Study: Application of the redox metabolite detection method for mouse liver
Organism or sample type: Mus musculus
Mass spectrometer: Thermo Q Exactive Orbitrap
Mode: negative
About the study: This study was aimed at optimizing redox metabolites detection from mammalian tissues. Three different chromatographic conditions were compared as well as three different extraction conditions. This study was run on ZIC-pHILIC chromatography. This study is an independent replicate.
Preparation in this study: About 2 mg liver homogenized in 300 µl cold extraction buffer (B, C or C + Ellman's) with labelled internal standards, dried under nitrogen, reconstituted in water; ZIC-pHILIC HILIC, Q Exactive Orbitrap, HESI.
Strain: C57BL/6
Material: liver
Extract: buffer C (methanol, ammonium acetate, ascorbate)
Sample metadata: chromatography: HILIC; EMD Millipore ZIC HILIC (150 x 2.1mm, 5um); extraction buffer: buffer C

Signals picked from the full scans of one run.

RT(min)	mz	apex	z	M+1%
11.88	152.918	4.5e4	-	-
11.88	641.111	4.2e4	-	-
11.88	775.067	3.7e4	-	-
11.88	166.044	3.5e4	-	-
11.88	682.114	3.4e4	-	-
11.88	701.087	3.2e4	-	-
11.88	851.054	3.2e4	-	-
11.88	307.080	2.6e4	-	-
11.88	693.105	2.4e4	2	50
11.92	216.910	2.0e5	-	-
11.92	554.125	1.7e5	1	23
11.92	252.915	5.6e4	-	-
11.92	194.928	5.2e4	-	-
11.92	238.891	3.1e4	-	-
11.92	272.992	3.1e4	-	-
11.92	194.937	3.1e4	-	-
11.92	791.036	3.0e4	-	-
11.92	218.945	2.3e4	-	-
11.94	365.037	1.4e5	1	12
11.96	173.009	1.6e5	-	-
11.96	442.018	7.2e4	-	-
11.96	216.919	5.2e4	-	-
11.96	372.971	3.8e4	-	-
11.96	621.040	3.5e4	-	-
11.96	192.910	3.3e4	-	-
11.96	385.063	2.5e4	-	-
11.96	223.134	2.2e4	-	-
11.99	158.935	1.0e5	-	-
11.99	294.994	6.8e4	-	-
11.99	224.906	4.5e4	-	-
11.99	189.041	2.8e4	-	-
11.99	238.901	2.6e4	-	-
12.03	205.035	1.6e5	-	-
12.03	254.991	5.8e4	-	-
12.03	157.014	5.3e4	-	-
12.03	125.097	2.2e4	-	-
12.03	135.945	2.2e4	-	-
12.06	367.052	8.2e4	-	-
12.06	235.046	4.3e4	-	-
12.06	221.182	2.9e4	-	-
12.06	332.063	2.7e4	-	-
12.10	338.989	6.8e4	-	-
12.10	136.962	3.6e4	-	-
12.10	93.019	3.1e4	-	-
12.14	147.030	2.0e5	-	-
12.14	152.927	4.6e4	-	-
12.14	340.204	3.2e4	-	-
12.14	151.077	2.7e4	-	-
12.14	136.950	2.4e4	-	-
12.17	301.531	4.4e4	-	-
12.17	122.033	3.3e4	-	-
12.17	163.113	2.4e4	-	-
12.17	260.892	2.3e4	-	-
12.17	286.920	2.3e4	-	-
12.17	74.025	2.2e4	-	-
12.19	638.033	6.0e4	1	20
12.21	462.067	1.2e5	1	18
12.21	318.512	6.3e4	-	-
12.21	125.061	2.4e4	-	-
12.21	196.929	2.3e4	-	-
12.23	484.049	2.8e4	-	-
12.25	604.071	1.7e5	1	19
12.25	230.530	1.6e5	-	-
12.25	118.952	4.5e4	-	-
12.25	216.929	2.7e4	-	-
12.27	626.055	2.9e4	-	-
12.28	192.920	6.2e4	-	-
12.30	351.057	9.3e4	-	-
12.30	286.060	7.6e4	-	-
12.30	346.056	7.0e4	-	-
12.30	295.885	4.1e4	-	-
12.32	124.007	1.4e5	-	-
12.32	297.883	4.0e4	-	-
12.34	369.000	2.3e4	-	-
12.36	264.908	3.8e4	-	-
12.39	266.151	2.5e4	-	-
12.43	140.978	9.5e4	-	-
12.43	258.892	4.2e4	-	-
12.43	346.845	3.3e4	-	-
12.43	149.010	2.4e4	-	-
12.45	351.057	3.2e4	-	-
12.47	158.944	8.0e4	-	-
12.47	96.978	7.3e4	-	-
12.47	133.066	2.3e4	-	-
12.49	625.189	2.5e4	-	-
12.50	156.943	2.1e5	-	-
12.50	224.916	8.8e4	-	-
12.50	125.097	2.2e4	-	-
12.54	254.015	3.7e4	-	-
12.54	199.134	2.7e4	-	-
12.58	280.873	3.9e4	-	-
12.58	294.180	3.3e4	-	-
12.58	86.025	2.6e4	-	-
12.61	251.016	4.6e4	-	-
12.61	168.013	2.8e4	-	-
12.65	116.983	2.8e4	-	-
12.68	304.061	7.8e4	-	-
12.72	100.986	1.9e5	-	-
12.74	579.029	2.3e4	-	-
12.76	286.061	6.0e4	-	-
12.76	175.017	2.6e4	-	-
12.78	238.870	3.0e4	-	-
12.79	237.871	3.4e4	-	-
12.83	240.871	4.5e4	-	-
12.83	117.056	3.0e4	-	-
12.83	271.023	2.3e4	-	-
12.83	139.077	2.3e4	-	-
12.83	130.051	2.2e4	-	-
12.87	101.061	1.4e5	-	-
12.87	234.872	3.2e4	-	-
12.87	114.020	2.7e4	-	-
12.87	159.103	2.5e4	-	-
12.87	242.873	2.3e4	-	-
12.87	154.062	2.2e4	-	-
12.89	285.155	6.7e4	-	-
12.90	171.075	2.8e4	-	-
12.90	336.995	2.5e4	-	-
12.90	127.999	2.5e4	-	-
12.92	376.988	2.3e4	-	-
12.94	189.004	1.1e5	-	-
12.94	93.019	3.1e4	-	-
12.94	349.042	2.8e4	-	-
12.94	151.077	2.4e4	-	-
12.94	205.051	2.3e4	-	-
12.94	211.134	2.3e4	-	-
12.94	163.025	2.2e4	-	-
12.98	128.035	1.4e5	-	-
12.98	351.058	3.6e4	-	-
12.98	155.072	3.4e4	-	-
12.98	132.086	3.2e4	-	-
13.01	116.960	3.9e4	-	-
13.01	114.056	2.4e4	-	-
13.01	213.143	2.3e4	-	-
13.05	140.966	4.6e4	-	-
13.05	224.083	3.1e4	-	-
13.05	165.997	2.5e4	-	-
13.07	394.966	3.0e4	-	-
13.09	173.958	5.8e4	-	-
13.12	174.955	3.8e4	-	-
13.12	313.931	3.6e4	-	-
13.12	258.891	3.5e4	-	-
13.12	134.973	2.5e4	-	-
13.12	138.942	2.2e4	-	-
13.16	100.986	2.0e5	-	-
13.16	141.056	2.3e4	-	-
13.20	93.019	3.0e4	-	-
13.20	221.182	2.4e4	-	-
13.27	162.960	1.3e5	-	-
13.27	166.054	8.4e4	-	-
13.27	163.113	2.5e4	-	-
13.27	107.934	2.2e4	-	-
13.29	376.861	2.2e4	-	-
13.31	194.940	3.0e4	-	-
13.31	166.023	2.8e4	-	-
13.31	92.026	2.4e4	-	-
13.31	309.174	2.3e4	-	-
13.38	135.030	1.9e5	-	-
13.38	286.060	3.2e4	-	-
13.38	159.114	2.7e4	-	-
13.38	305.069	2.4e4	-	-
13.41	400.869	2.2e4	-	-
13.49	239.140	3.1e4	-	-
13.52	140.978	1.2e5	-	-
13.52	320.896	2.3e4	-	-
13.56	312.914	3.1e4	-	-
13.56	362.855	2.4e4	-	-
13.60	74.994	5.5e4	-	-
13.60	296.883	2.2e4	-	-
13.67	344.853	2.5e4	-	-
13.71	276.932	2.7e4	-	-
13.74	94.993	9.6e4	-	-
13.74	323.146	3.2e4	-	-
13.74	184.961	2.7e4	-	-
13.74	288.887	2.4e4	-	-
13.78	280.905	2.9e4	-	-
13.78	127.040	2.8e4	-	-
13.78	194.906	2.4e4	-	-
13.78	213.143	2.3e4	-	-
13.82	394.852	2.9e4	-	-
13.82	172.917	2.4e4	-	-
13.82	336.869	2.3e4	-	-
13.82	299.044	2.3e4	-	-
13.89	169.098	2.3e4	-	-
13.91	239.140	3.1e4	-	-
13.93	180.958	7.0e4	-	-
14.00	258.921	4.4e4	-	-
14.00	234.158	2.5e4	-	-
14.02	154.948	1.6e5	-	-
14.02	232.925	8.9e4	-	-
14.02	203.089	3.7e4	-	-
14.02	319.064	3.2e4	-	-
14.02	174.017	2.9e4	-	-
14.02	294.135	2.7e4	-	-
14.02	170.997	2.6e4	-	-
14.04	265.057	2.6e4	-	-
14.05	126.020	2.3e4	-	-
14.07	185.091	6.4e4	-	-
14.07	166.041	3.3e4	-	-
14.07	157.051	2.8e4	-	-
14.07	154.087	2.7e4	-	-
14.07	92.025	2.6e4	-	-
14.07	127.999	2.2e4	-	-
14.09	285.038	4.9e4	-	-
14.10	313.186	1.0e5	-	-
14.10	220.147	3.5e4	-	-
14.10	291.055	3.4e4	-	-
14.10	116.035	3.1e4	-	-
14.10	220.936	2.7e4	-	-
14.12	357.027	3.2e4	-	-
14.12	101.061	1.6e5	-	-
14.12	96.977	6.9e4	-	-
14.12	78.959	4.2e4	-	-
14.12	298.914	2.8e4	-	-
14.12	108.046	2.2e4	-	-
14.12	125.097	2.2e4	-	-
14.14	351.057	1.3e5	-	-
14.14	286.060	1.1e5	-	-
14.14	346.056	6.5e4	-	-
14.14	340.125	5.8e4	-	-
14.14	611.147	2.5e4	-	-
14.15	124.007	1.5e5	-	-
14.15	145.014	1.2e5	-	-
14.15	146.102	6.4e4	-	-
14.15	198.954	5.9e4	-	-
14.15	219.066	4.3e4	-	-
14.15	145.062	3.6e4	-	-
14.15	253.002	2.6e4	-	-
14.15	295.885	2.5e4	-	-
14.15	456.974	2.4e4	-	-
14.15	297.883	2.4e4	-	-
14.15	163.908	2.2e4	-	-
14.17	351.010	4.5e4	-	-
14.20	76.970	1.7e5	-	-
14.20	96.977	7.6e4	-	-
14.20	391.003	3.5e4	-	-
14.20	111.045	3.3e4	-	-
14.20	298.047	2.8e4	-	-
14.20	125.061	2.6e4	-	-
14.20	397.020	2.6e4	-	-
14.22	244.167	4.6e4	-	-
14.22	230.076	3.3e4	-	-
14.22	182.010	2.9e4	-	-
14.22	165.997	2.3e4	-	-
14.25	125.900	2.7e4	-	-
14.30	254.982	3.1e4	-	-
14.33	306.167	2.8e4	-	-
14.33	134.865	2.4e4	-	-
14.35	286.060	9.2e4	-	-
14.35	351.057	8.8e4	-	-
14.35	123.902	6.1e4	-	-
14.35	346.056	6.0e4	-	-
14.35	132.868	3.7e4	-	-
14.35	340.125	3.2e4	-	-
14.35	299.044	2.6e4	-	-
14.35	295.885	2.3e4	-	-
14.38	116.929	4.0e4	-	-
14.40	93.019	3.2e4	-	-
14.43	101.061	1.6e5	-	-
14.43	235.954	2.9e4	-	-
14.43	112.937	2.6e4	-	-
14.45	196.936	2.2e4	-	-
14.48	137.967	2.8e4	-	-
14.48	258.891	2.6e4	-	-
14.48	135.945	2.3e4	-	-
14.50	133.014	1.6e5	-	-
14.50	171.007	1.3e5	-	-
14.50	346.056	1.3e5	-	-
14.50	340.125	1.2e5	-	-
14.50	306.077	6.3e4	-	-
14.50	611.147	3.9e4	-	-
14.50	307.115	3.9e4	-	-
14.50	145.062	3.6e4	-	-
14.50	188.057	3.0e4	-	-
14.50	166.023	2.6e4	-	-
14.50	94.030	2.5e4	-	-
14.50	253.002	2.5e4	-	-
14.50	96.960	2.3e4	-	-
14.53	117.019	1.8e5	-	-
14.53	109.041	3.9e4	-	-
14.53	298.047	2.9e4	-	-
14.53	153.067	2.5e4	-	-
14.53	119.035	2.4e4	-	-
14.53	114.056	2.3e4	-	-
14.55	128.035	1.4e5	-	-
14.55	115.040	1.3e5	-	-
14.55	220.147	3.5e4	-	-
14.58	101.024	1.5e5	-	-
14.58	153.092	2.5e4	-	-
14.58	126.020	2.4e4	-	-
14.65	96.970	1.4e5	-	-
14.65	280.905	2.8e4	-	-
14.65	105.056	2.3e4	-	-
14.67	320.896	2.5e4	-	-
14.68	172.917	2.3e4	-	-
14.70	133.014	1.8e5	-	-
14.70	86.000	1.4e5	-	-
14.70	346.056	1.3e5	-	-
14.70	171.007	1.1e5	-	-
14.70	340.125	9.7e4	-	-
14.70	371.084	7.7e4	-	-
14.70	306.077	5.4e4	-	-
14.70	145.062	5.4e4	-	-
14.70	367.053	4.4e4	-	-
14.70	278.999	3.4e4	-	-
14.70	332.063	3.4e4	-	-
14.70	305.069	2.7e4	-	-
14.70	127.004	2.4e4	-	-
14.70	163.908	2.4e4	-	-
14.70	434.844	2.4e4	-	-
14.70	133.066	2.3e4	-	-
14.70	207.139	2.2e4	-	-
14.70	611.147	2.2e4	-	-
14.70	211.134	2.2e4	-	-
14.73	138.942	2.6e4	-	-
14.75	100.986	1.9e5	-	-
14.75	204.913	6.6e4	-	-
14.75	149.010	2.5e4	-	-
14.75	139.015	2.2e4	-	-
14.78	310.878	3.2e4	-	-
14.78	173.105	3.2e4	-	-
14.78	86.025	2.3e4	-	-
14.78	118.952	2.3e4	-	-
14.78	96.985	2.3e4	-	-
14.83	134.865	2.4e4	-	-
14.90	124.007	1.8e5	-	-
14.90	133.014	1.5e5	-	-
14.90	171.007	1.2e5	-	-
14.90	346.057	1.1e5	-	-
14.90	340.126	9.0e4	-	-
14.90	306.077	5.7e4	-	-
14.90	96.978	5.6e4	-	-
14.90	367.052	4.7e4	-	-
14.90	611.148	4.0e4	-	-
14.90	426.024	3.3e4	-	-
14.90	278.999	2.8e4	-	-
14.90	93.019	2.7e4	-	-
14.90	253.002	2.7e4	-	-
14.90	201.113	2.5e4	-	-
14.93	190.919	2.5e4	-	-
14.98	362.855	2.6e4	-	-
15.00	166.958	2.6e4	-	-
15.00	234.945	2.5e4	-	-
15.00	220.936	2.3e4	-	-
15.03	148.962	3.3e4	-	-
15.03	159.103	2.2e4	-	-
15.08	251.016	2.9e4	-	-
15.08	93.019	2.7e4	-	-
15.08	235.954	2.5e4	-	-
15.10	394.852	4.1e4	-	-
15.10	130.051	2.8e4	-	-
15.10	254.016	2.8e4	-	-
15.10	223.134	2.3e4	-	-
15.13	141.056	2.2e4	-	-
15.16	400.869	2.2e4	-	-
15.17	286.060	3.3e4	-	-
15.17	351.057	2.9e4	-	-
15.18	238.889	3.3e4	-	-
15.18	97.030	2.6e4	-	-
15.21	96.978	6.7e4	-	-
15.21	280.874	2.5e4	-	-
15.21	211.134	2.2e4	-	-
15.23	162.960	1.8e5	-	-
15.23	221.182	2.5e4	-	-
15.26	246.930	5.6e4	-	-
15.26	144.976	2.3e4	-	-
15.28	286.060	6.2e4	-	-
15.28	351.058	4.8e4	-	-
15.28	334.897	4.4e4	-	-
15.28	394.966	3.9e4	-	-
15.28	175.017	3.8e4	-	-
15.28	346.056	3.4e4	-	-
15.28	340.126	2.4e4	-	-
15.28	112.999	2.3e4	-	-
15.31	194.940	2.7e4	-	-
15.36	256.891	5.0e4	-	-
15.36	93.019	2.7e4	-	-
15.36	125.061	2.3e4	-	-
15.38	194.906	2.5e4	-	-
15.38	306.898	2.5e4	-	-
15.46	93.019	2.5e4	-	-
15.48	100.986	2.0e5	-	-
15.48	127.004	2.3e4	-	-
15.51	94.993	1.6e5	-	-
15.51	139.077	2.3e4	-	-
15.56	286.060	7.9e4	-	-
15.56	351.057	7.4e4	-	-
15.56	346.056	3.9e4	-	-
15.56	133.014	3.9e4	-	-
15.56	175.017	3.1e4	-	-
15.56	340.125	2.8e4	-	-
15.56	137.967	2.7e4	-	-
15.58	93.019	2.6e4	-	-
15.58	126.020	2.2e4	-	-
15.61	268.924	2.2e4	-	-
15.63	124.007	7.2e4	-	-
15.63	96.977	6.7e4	-	-
15.68	234.945	3.0e4	-	-
15.71	93.019	3.0e4	-	-
15.71	188.955	2.2e4	-	-
15.78	286.060	4.1e4	-	-
